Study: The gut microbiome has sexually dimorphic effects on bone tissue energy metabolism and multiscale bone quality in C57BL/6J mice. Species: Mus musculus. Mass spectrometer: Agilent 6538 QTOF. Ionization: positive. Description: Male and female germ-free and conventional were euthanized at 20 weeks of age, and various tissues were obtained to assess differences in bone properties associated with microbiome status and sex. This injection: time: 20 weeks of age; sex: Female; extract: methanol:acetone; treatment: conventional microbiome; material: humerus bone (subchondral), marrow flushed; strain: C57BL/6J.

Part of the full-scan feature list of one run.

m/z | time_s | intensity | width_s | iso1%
169.983 | 247 | 1.2e5 | 12 | 4
185.958 | 247 | 8.1e4 | 23 | -
657.354 | 247 | 4.0e4 | 11 | 37
332.953 | 247 | 2.6e4 | 10 | -
148.000 | 247 | 2.5e4 | 10 | -
126.019 | 247 | 2.3e4 | 10 | -
479.950 | 247 | 1.0e4 | 8 | -
463.970 | 247 | 7.9e3 | 7 | -
673.330 | 248 | 9.3e4 | 10 | 32
348.923 | 248 | 1.5e4 | 10 | -
648.343 | 252 | 1.6e4 | 11 | 63
640.354 | 252 | 1.4e4 | 12 | 75
104.250 | 252 | 1.3e4 | 12 | -
102.127 | 256 | 3.2e5 | 53 | -
167.152 | 256 | 1.8e4 | 38 | -
242.922 | 256 | 1.1e4 | 16 | -
258.896 | 259 | 1.0e4 | 14 | -
103.127 | 260 | 2.5e4 | 54 | -
122.923 | 260 | 1.9e4 | 16 | -
321.928 | 260 | 1.1e4 | 23 | -
337.902 | 260 | 9.6e3 | 20 | -
717.353 | 262 | 7.4e4 | 8 | 36
201.928 | 262 | 5.7e4 | 25 | -
701.385 | 262 | 1.8e4 | 10 | 38
203.929 | 262 | 1.2e4 | 23 | -
362.189 | 262 | 1.1e4 | 8 | -
670.356 | 263 | 1.3e4 | 11 | 78
662.366 | 263 | 8.0e3 | 12 | 89
104.229 | 265 | 2.7e4 | 10 | -
104.246 | 265 | 2.2e4 | 10 | -
200.064 | 265 | 1.0e4 | 10 | -
192.010 | 266 | 6.7e4 | 7 | -
162.109 | 266 | 4.8e4 | 8 | -
207.982 | 266 | 2.8e4 | 8 | -
192.034 | 266 | 2.7e4 | 10 | -
208.007 | 266 | 1.8e4 | 10 | -
139.121 | 266 | 1.1e4 | 33 | -
354.977 | 266 | 9.1e3 | 10 | -
132.075 | 267 | 4.1e5 | 8 | 6
132.099 | 267 | 1.5e5 | 7 | 6
192.121 | 267 | 1.4e5 | 10 | -
176.035 | 267 | 5.0e4 | 8 | -
188.065 | 267 | 4.5e4 | 7 | -
176.062 | 267 | 3.6e4 | 8 | -
114.062 | 267 | 2.0e4 | 10 | -
345.061 | 267 | 1.3e4 | 5 | -
339.003 | 267 | 1.3e4 | 10 | -
146.056 | 267 | 1.1e4 | 7 | -
329.087 | 267 | 9.8e3 | 5 | -
323.033 | 267 | 8.8e3 | 8 | -
332.198 | 269 | 9.1e4 | 7 | 15
310.218 | 269 | 1.2e4 | 7 | -
193.120 | 269 | 1.1e4 | 15 | -
118.063 | 269 | 7.8e3 | 20 | -
120.078 | 270 | 5.3e5 | 8 | 10
103.053 | 270 | 9.6e4 | 8 | 16
166.083 | 270 | 4.3e4 | 8 | -
176.159 | 270 | 2.6e4 | 5 | -
118.082 | 270 | 2.1e4 | 8 | -
210.048 | 270 | 2.1e4 | 8 | -
131.046 | 270 | 1.6e4 | 7 | -
162.047 | 270 | 1.1e4 | 7 | -
105.043 | 270 | 9.4e3 | 10 | -
123.042 | 271 | 5.3e4 | 10 | -
107.045 | 271 | 2.8e4 | 8 | -
119.048 | 271 | 2.6e4 | 8 | -
226.037 | 271 | 2.1e4 | 11 | -
226.022 | 271 | 1.7e4 | 7 | -
147.041 | 271 | 1.5e4 | 7 | -
242.012 | 271 | 1.5e4 | 8 | -
137.077 | 271 | 1.1e4 | 7 | -
692.369 | 271 | 8.6e3 | 8 | -
376.187 | 274 | 2.9e4 | 23 | -
684.376 | 274 | 8.6e3 | 8 | -
112.895 | 275 | 1.3e4 | 34 | -
453.164 | 277 | 1.1e4 | 19 | -
761.388 | 278 | 3.5e4 | 8 | 44
745.408 | 278 | 2.9e4 | 8 | 34
384.196 | 278 | 2.9e4 | 8 | 52
392.186 | 278 | 2.1e4 | 8 | 32
453.157 | 278 | 1.3e4 | 14 | -
170.028 | 280 | 6.8e4 | 8 | -
154.056 | 280 | 5.0e4 | 8 | -
136.045 | 280 | 4.4e4 | 10 | -
114.065 | 280 | 1.5e4 | 8 | -
132.075 | 281 | 3.5e5 | 7 | -
229.149 | 281 | 2.2e4 | 30 | -
192.155 | 282 | 1.7e4 | 44 | -
182.080 | 282 | 1.7e4 | 11 | -
208.112 | 282 | 1.5e4 | 10 | -
310.218 | 282 | 1.2e4 | 7 | -
776.548 | 284 | 2.7e4 | 10 | 48
210.048 | 284 | 1.4e4 | 7 | -
798.527 | 284 | 8.8e3 | 11 | -
136.074 | 285 | 1.0e5 | 22 | -
165.050 | 285 | 4.6e4 | 11 | -
748.516 | 285 | 3.9e4 | 8 | 40
774.534 | 285 | 2.2e4 | 12 | 49
226.043 | 285 | 2.2e4 | 7 | -
460.262 | 285 | 1.2e4 | 16 | 40
